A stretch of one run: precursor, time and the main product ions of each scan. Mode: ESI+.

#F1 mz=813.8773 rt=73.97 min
Product m/z | Height
531.7812 | 10
547.7913 | 9
561.9034 | 11
646.0154 | 9
659.9448 | 10
716.0532 | 13
730.1648 | 11
744.0754 | 12
758.0886 | 12
796.1390 | 100

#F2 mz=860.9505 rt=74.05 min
Product m/z | Height
548.8708 | 8
576.9213 | 12
577.8862 | 8
579.0724 | 6
604.9382 | 6
651.0121 | 11
829.2603 | 8
842.3956 | 19
843.2500 | 100
844.1322 | 81

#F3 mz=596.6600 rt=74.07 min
Product m/z | Height
577.8770 | 90
578.9274 | 100
579.8275 | 34

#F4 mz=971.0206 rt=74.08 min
Product m/z | Height
687.9379 | 9
913.2997 | 9
914.2537 | 23
915.2484 | 31
936.2891 | 16
938.3151 | 8
939.3857 | 10
952.3466 | 42
953.3773 | 100
954.3274 | 100

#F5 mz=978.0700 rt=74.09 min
Product m/z | Height
95.0857 | 4
97.1011 | 2
109.1011 | 4
111.1168 | 2
123.1167 | 3
590.6617 | 2
664.7314 | 4
846.9355 | 100

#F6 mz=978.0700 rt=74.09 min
Product m/z | Height
665.0062 | 2
677.0128 | 2
678.9501 | 3
704.9709 | 3
847.2490 | 100
848.1404 | 3
922.1605 | 2
959.4521 | 4
960.3683 | 23
961.2622 | 2

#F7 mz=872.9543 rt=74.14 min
Product m/z | Height
618.0148 | 7
637.9276 | 21
776.0955 | 14
815.1227 | 9
816.2468 | 18
838.2107 | 7
839.2485 | 25
855.1978 | 41
856.1937 | 100
857.1836 | 48

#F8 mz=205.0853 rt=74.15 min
Product m/z | Height
101.9537 | 4
121.1633 | 10
123.1455 | 9
143.1248 | 7
149.0993 | 100
163.1883 | 27
188.2234 | 15

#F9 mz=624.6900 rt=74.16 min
Product m/z | Height
297.3330 | 12
299.3141 | 17
300.3261 | 29
301.3291 | 55
302.3326 | 28
338.3779 | 49
339.3812 | 100
340.3848 | 71
494.5529 | 13
536.6049 | 27

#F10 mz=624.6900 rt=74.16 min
Product m/z | Height
452.6630 | 11
493.7649 | 13
535.8835 | 34
536.7633 | 35
564.6542 | 9
568.5219 | 11
577.8801 | 10
605.9275 | 29
606.7894 | 100
607.6061 | 19

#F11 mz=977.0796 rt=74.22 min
Product m/z | Height
577.7189 | 6
675.8835 | 4
677.8945 | 8
703.8419 | 5
922.1080 | 7
941.3234 | 10
942.3517 | 9
958.3807 | 8
959.3282 | 100
960.2418 | 7

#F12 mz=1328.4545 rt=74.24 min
Product m/z | Height
352.3938 | 3
353.3963 | 3
647.7198 | 2
664.7318 | 46
665.7358 | 100
666.7395 | 48
1299.0684 | 2

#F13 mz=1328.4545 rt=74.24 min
Product m/z | Height
664.9950 | 63
665.9825 | 100
666.9425 | 43
667.6521 | 3

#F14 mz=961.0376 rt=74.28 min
Product m/z | Height
606.9854 | 4
635.9033 | 3
899.4462 | 4
900.3434 | 5
908.3184 | 9
925.4669 | 8
926.2643 | 100
942.4374 | 11
943.2969 | 26
944.2206 | 68

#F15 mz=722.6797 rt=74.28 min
Product m/z | Height
338.3779 | 14
352.3936 | 10
576.6423 | 11
604.6687 | 5
632.7055 | 100
703.7774 | 3

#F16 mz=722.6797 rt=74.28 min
Product m/z | Height
576.8467 | 8
604.9310 | 5
632.9435 | 100
633.9093 | 5
635.0414 | 3
662.8834 | 3
704.1786 | 10
705.1324 | 20
705.8685 | 20

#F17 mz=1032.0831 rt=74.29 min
Product m/z | Height
163.1461 | 7
173.0970 | 12
184.0727 | 19
202.1214 | 10
204.1020 | 31
220.1327 | 27
262.9846 | 7
976.8649 | 35
1015.0264 | 10
1032.0831 | 100

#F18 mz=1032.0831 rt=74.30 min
Product m/z | Height
776.1368 | 12
963.3262 | 14
970.3108 | 8
977.1217 | 72
978.4364 | 7
984.1608 | 8
998.3958 | 20
1000.0975 | 30
1015.2224 | 100
1016.2753 | 37

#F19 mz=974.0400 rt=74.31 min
Product m/z | Height
618.9291 | 8
917.2194 | 8
918.2814 | 13
938.3470 | 21
939.3503 | 59
941.3556 | 10
942.2992 | 8
955.3395 | 66
956.3196 | 100
957.3242 | 92

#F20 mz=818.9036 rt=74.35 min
Product m/z | Height
534.9575 | 11
562.9200 | 11
633.9196 | 8
773.1635 | 10
801.1376 | 100
802.1462 | 92

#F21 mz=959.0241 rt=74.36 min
Product m/z | Height
538.8353 | 5
886.3306 | 3
904.2717 | 2
907.2185 | 10
925.2101 | 100
941.2961 | 8
942.2855 | 13
943.2762 | 30

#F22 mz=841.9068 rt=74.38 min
Product m/z | Height
631.9477 | 10
673.9680 | 11
688.0356 | 8
716.0887 | 12
730.0411 | 9
744.1195 | 9
758.0475 | 10
772.1447 | 10
786.2045 | 9
824.1190 | 100

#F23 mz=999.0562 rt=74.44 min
Product m/z | Height
631.8442 | 10
940.3711 | 6
944.2637 | 10
958.2264 | 6
964.3840 | 7
968.3829 | 7
972.4044 | 5
981.4502 | 13
982.2986 | 100
983.2421 | 9

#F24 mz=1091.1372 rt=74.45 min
Product m/z | Height
629.5218 | 5
866.7562 | 5
921.8204 | 8
922.8185 | 35
977.8825 | 11
978.8821 | 100
1033.9463 | 4
1034.9442 | 31
1073.1074 | 5
1091.1428 | 52

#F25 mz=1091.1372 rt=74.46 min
Product m/z | Height
629.7047 | 2
979.1963 | 13
1034.3014 | 14
1035.2410 | 100
1036.1788 | 2
1072.3372 | 2
1073.4753 | 8

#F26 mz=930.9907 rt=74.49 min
Product m/z | Height
594.9190 | 5
896.2672 | 3
912.3750 | 2
913.4446 | 8
914.2773 | 100

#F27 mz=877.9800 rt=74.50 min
Product m/z | Height
563.9431 | 13
564.9615 | 12
591.9934 | 8
593.0110 | 8
620.0304 | 8
621.0369 | 10
859.3969 | 100
860.3567 | 6

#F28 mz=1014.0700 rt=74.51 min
Product m/z | Height
199.0882 | 35
564.2700 | 29
599.0609 | 34
769.1857 | 31
835.4051 | 42
877.9806 | 56
955.6238 | 36
957.9222 | 54
983.1904 | 28
996.0594 | 100

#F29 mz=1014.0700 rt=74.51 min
Product m/z | Height
954.3884 | 4
958.2817 | 28
968.5090 | 5
978.3788 | 8
979.3312 | 5
982.3246 | 9
984.5338 | 4
995.4606 | 6
996.3680 | 100
997.3951 | 17

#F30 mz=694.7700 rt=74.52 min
Product m/z | Height
352.6689 | 6
353.6890 | 7
380.7267 | 6
381.7114 | 8
676.1586 | 100
677.1364 | 9

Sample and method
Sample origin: Homo sapiens
Mass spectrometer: LTQ Orbitrap Velos
Preparation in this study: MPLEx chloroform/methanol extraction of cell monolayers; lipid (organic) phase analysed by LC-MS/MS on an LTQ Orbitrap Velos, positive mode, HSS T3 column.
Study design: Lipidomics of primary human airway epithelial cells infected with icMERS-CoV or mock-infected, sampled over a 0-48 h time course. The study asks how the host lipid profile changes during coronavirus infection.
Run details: treatment: mock infection; time: 36 h; material: primary human airway epithelial cells; method: lipidomics LC-MS/MS positive mode, HSS T3 column, LTQ Orbitrap Velos
Dataset: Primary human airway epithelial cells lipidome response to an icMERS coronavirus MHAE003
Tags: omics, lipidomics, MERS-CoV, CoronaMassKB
